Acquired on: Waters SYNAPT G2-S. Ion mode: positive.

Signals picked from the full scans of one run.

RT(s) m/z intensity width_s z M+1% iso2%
662 113.071 2.8e2 75 - - -
662 401.137 2.7e2 33 - - -
662 228.231 2.3e2 144 - - -
662 233.138 2.2e2 39 - - -
666 279.092 1.5e3 255 1 22 -
666 231.120 5.8e2 69 - - -
666 682.791 4.4e2 28 - - -
666 666.817 4.1e2 108 - - -
666 194.128 4.1e2 56 - - -
666 488.869 3.2e2 39 - - -
666 133.076 3.1e2 115 - - -
666 787.576 2.9e2 20 - - -
666 175.122 2.9e2 44 - - -
666 206.189 2.7e2 75 - - -
666 165.048 2.6e2 41 - - -
666 329.227 2.4e2 31 - - -
666 520.817 1.8e2 39 - - -
666 145.954 1.7e2 47 - - -
670 582.857 5.8e2 77 - - -
670 650.844 4.5e2 116 - - -
670 139.123 4.4e2 159 - - -
670 229.103 3.8e2 136 - - -
670 308.206 3.0e2 98 - - -
670 270.977 2.9e2 72 - - -
670 162.112 2.5e2 28 - - -
670 121.076 2.4e2 33 - - -
670 272.154 2.4e2 59 - - -
670 472.810 2.3e2 67 - - -
670 160.086 1.8e2 28 - - -
674 611.420 1.2e3 12 - - -
674 243.119 1.0e3 168 - - -
674 150.127 5.4e2 83 - - -
674 149.081 4.9e2 228 - - -
674 355.286 3.0e2 36 - - -
674 171.063 2.1e2 60 - - -
674 204.112 2.0e2 47 - - -
678 257.135 1.2e3 251 - - -
678 566.885 5.9e2 115 - - -
678 167.117 4.9e2 32 - - -
678 611.921 4.3e2 15 - - -
